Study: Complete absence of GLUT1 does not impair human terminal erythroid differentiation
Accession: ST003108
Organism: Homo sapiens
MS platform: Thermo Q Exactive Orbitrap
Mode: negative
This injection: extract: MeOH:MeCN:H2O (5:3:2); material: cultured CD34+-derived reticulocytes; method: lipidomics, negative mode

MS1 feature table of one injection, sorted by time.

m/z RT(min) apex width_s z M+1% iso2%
647.320 2.25 2.4e4 3 - - -
592.326 2.25 1.9e4 2 - - -
687.411 2.25 1.5e4 2 - - -
893.156 2.25 1.5e4 15 - - -
633.176 2.25 1.6e4 6 - - -
153.867 2.25 1.4e4 14 - - -
243.124 2.25 1.3e4 28 - - -
159.065 2.25 1.2e4 6 - - -
298.247 2.26 1.3e5 7 - - -
421.203 2.26 8.0e4 2 1 25 -
424.178 2.26 7.5e4 3 - - -
267.233 2.26 6.2e4 2 - - -
429.286 2.26 6.0e4 3 - - -
136.056 2.26 5.9e4 2 - - -
409.236 2.26 4.5e4 3 - - -
630.341 2.26 4.2e4 2 - - -
545.289 2.26 3.3e4 3 - - -
355.286 2.26 3.2e4 5 - - -
582.281 2.26 3.0e4 3 - - -
183.011 2.26 2.4e4 2 - - -
557.334 2.26 2.2e4 3 - - -
313.275 2.26 1.9e4 4 - - -
652.347 2.26 1.7e4 2 - - -
209.154 2.26 1.4e4 7 - - -
810.529 2.26 1.4e4 7 - - -
425.258 2.27 1.3e5 2 - - -
504.309 2.27 1.2e5 2 - - -
469.284 2.27 7.7e4 2 - - -
606.342 2.27 4.8e4 3 - - -
285.244 2.27 3.9e4 5 - - -
513.309 2.27 3.6e4 2 - - -
437.327 2.27 2.3e4 3 - - -
227.989 2.27 1.5e4 10 - - -
1117.211 2.27 1.4e4 21 - - -
229.108 2.27 1.3e4 3 - - -
219.113 2.27 1.3e4 8 - - -
417.211 2.28 1.2e5 5 1 28 -
301.159 2.28 5.8e4 2 - - -
537.322 2.28 4.7e4 2 - - -
319.231 2.28 4.5e4 3 - - -
594.341 2.28 3.6e4 2 - - -
465.322 2.28 3.5e4 4 - - -
445.296 2.28 3.5e4 2 - - -
249.892 2.28 1.7e4 3 - - -
597.343 2.29 6.6e4 5 1 43 -
321.220 2.29 4.5e4 5 - - -
678.363 2.29 3.3e4 2 - - -
585.306 2.29 3.2e4 2 - - -
561.310 2.29 2.5e4 6 - - -
572.336 2.29 1.9e4 2 - - -
571.348 2.29 1.6e4 4 - - -
467.338 2.29 1.6e4 2 - - -
493.260 2.30 8.7e4 3 - - -
335.151 2.30 8.7e4 2 - - -
297.186 2.30 4.9e4 2 - - -
536.335 2.30 3.1e4 3 - - -
227.107 2.30 3.1e4 40 - - -
547.305 2.30 1.7e4 3 - - -
367.231 2.30 1.6e4 4 - - -
726.420 2.30 1.6e4 4 - - -
476.278 2.30 1.4e5 3 1 28 -
1093.613 2.30 9.8e4 3 1 60 26
535.304 2.30 7.5e4 5 1 29 -
313.239 2.30 7.5e4 3 - - -
414.359 2.30 5.7e4 2 - - -
398.327 2.30 5.0e4 2 - - -
305.249 2.30 4.9e4 2 - - -
568.982 2.30 4.3e4 2 - - -
404.257 2.30 4.2e4 9 - - -
266.103 2.30 3.7e4 3 - - -
255.222 2.30 2.0e4 2 - - -
255.219 2.30 2.0e4 15 - - -
462.261 2.30 1.7e4 6 - - -
202.108 2.30 1.6e4 5 - - -
223.020 2.30 1.4e4 11 - - -
635.336 2.31 1.1e5 2 1 46 -
275.238 2.31 8.1e4 2 - - -
524.336 2.31 7.7e4 5 - - -
339.290 2.31 7.6e4 4 1 23 -
759.342 2.31 7.0e4 2 - - -
743.381 2.31 5.5e4 2 - - -
525.341 2.31 5.0e4 4 - - -
666.363 2.31 4.9e4 2 - - -
629.369 2.31 4.8e4 2 - - -
435.252 2.31 2.9e4 4 - - -
311.259 2.31 2.6e4 22 - - -
628.362 2.31 2.3e4 6 - - -
257.150 2.31 1.9e4 26 - - -
692.414 2.31 1.9e4 3 - - -
265.181 2.31 1.7e4 4 - - -
876.146 2.31 1.6e4 12 - - -
1028.159 2.31 1.4e4 7 - - -
660.339 2.31 1.4e4 3 - - -
198.077 2.31 1.3e4 37 - - -
818.159 2.31 1.2e4 4 - - -
351.221 2.32 3.8e4 2 - - -
433.332 2.32 3.7e4 3 - - -
734.389 2.32 1.6e4 2 - - -
275.202 2.32 1.5e4 4 - - -
181.086 2.32 1.2e4 5 - - -
740.436 2.33 5.6e4 2 1 48 -
720.446 2.33 3.6e4 2 - - -
393.262 2.33 2.1e4 4 - - -
225.926 2.33 2.0e4 26 - - -
237.950 2.33 1.4e4 4 - - -
167.090 2.33 1.3e4 6 - - -
386.328 2.34 4.4e4 2 - - -
708.410 2.34 3.4e4 3 - - -
696.374 2.34 2.8e4 2 - - -
431.227 2.34 2.3e4 5 - - -
353.306 2.34 2.3e4 2 - - -
451.343 2.34 2.3e4 5 - - -
889.565 2.34 1.7e4 13 - - -
173.045 2.34 1.6e4 4 - - -
447.312 2.34 3.6e4 3 - - -
249.186 2.34 1.6e4 2 - - -
755.438 2.35 5.0e4 2 1 55 -
457.365 2.35 3.4e4 2 - - -
251.201 2.36 8.1e4 4 - - -
444.406 2.36 7.9e4 3 1 31 -
484.364 2.37 8.3e4 3 1 30 -
670.397 2.37 5.6e4 3 - - -
638.368 2.37 5.3e4 5 - - -
392.257 2.37 4.7e4 11 - - -
710.389 2.37 4.4e4 3 - - -
678.363 2.37 3.6e4 3 - - -
661.346 2.37 2.4e4 4 - - -
606.341 2.37 1.6e4 3 - - -
235.969 2.37 1.5e4 4 - - -
157.061 2.37 1.5e4 6 - - -
540.331 2.38 1.0e5 2 - - -
736.442 2.38 9.1e4 4 1 34 -
669.401 2.38 8.7e4 2 - - -
301.166 2.38 7.2e4 3 - - -
530.302 2.38 6.9e4 2 - - -
369.301 2.38 6.3e4 3 - - -
640.265 2.38 6.0e4 3 - - -
481.299 2.38 4.8e4 2 - - -
622.372 2.38 4.6e4 3 - - -
559.260 2.38 4.0e4 3 - - -
313.165 2.38 1.5e4 4 - - -
652.383 2.38 1.4e5 3 1 34 -
499.310 2.38 1.4e5 2 - - -
729.384 2.38 9.2e4 2 - - -
847.394 2.38 7.4e4 3 1 51 -
649.336 2.38 5.8e4 2 - - -
771.444 2.38 5.7e4 3 1 53 -
803.437 2.38 5.2e4 3 - - -
610.336 2.38 4.2e4 2 - - -
270.252 2.38 3.9e4 7 - - -
723.389 2.38 3.6e4 2 - - -
381.247 2.38 2.1e4 3 - - -
482.255 2.38 1.9e4 3 - - -
681.324 2.39 1.3e5 3 - - -
568.326 2.39 1.1e5 3 - - -
636.388 2.39 1.1e5 3 1 35 -
475.321 2.39 9.9e4 2 - - -
536.299 2.39 6.4e4 2 - - -
546.281 2.39 5.2e4 3 - - -
585.364 2.39 4.6e4 3 - - -
479.338 2.39 2.0e4 4 - - -
171.065 2.39 1.9e4 62 - - -
237.974 2.39 1.8e4 5 - - -
1158.169 2.39 1.4e4 7 - - -
561.320 2.41 1.3e5 4 1 33 -
555.287 2.41 4.8e4 3 - - -
697.357 2.41 3.3e4 3 - - -
460.284 2.41 2.6e4 3 - - -
690.435 2.41 1.9e4 7 - - -
221.081 2.41 1.8e4 45 - - -
682.394 2.42 1.3e5 2 1 37 -
594.341 2.42 9.3e4 4 1 37 -
358.239 2.42 8.2e4 2 - - -
347.259 2.42 3.3e4 4 - - -
680.378 2.42 2.6e4 4 - - -
666.399 2.42 2.2e4 4 - - -
267.172 2.42 1.3e4 3 - - -
736.420 2.43 1.3e5 2 1 46 15
489.261 2.43 8.0e4 2 - - -
309.205 2.43 6.5e4 3 - - -
566.347 2.43 3.2e4 6 - - -
764.471 2.43 1.8e4 3 - - -
257.139 2.43 1.5e4 29 - - -
726.457 2.44 1.2e5 3 1 45 -
511.304 2.44 7.3e4 4 1 26 -
443.302 2.44 4.6e4 8 - - -
202.029 2.44 2.4e4 10 - - -
610.373 2.45 1.2e5 2 1 34 -
630.378 2.45 1.1e5 3 1 36 -
608.357 2.45 9.8e4 3 1 33 -
680.414 2.45 4.9e4 4 1 44 -
696.409 2.45 4.7e4 2 - - -
419.280 2.45 4.6e4 3 - - -
221.154 2.45 3.9e4 4 - - -
564.331 2.45 2.2e4 3 - - -
662.367 2.45 5.0e4 4 1 35 -
648.352 2.45 4.3e4 3 - - -
325.275 2.45 4.0e4 12 - - -
653.407 2.45 3.8e4 2 - - -
725.389 2.45 2.8e4 2 - - -
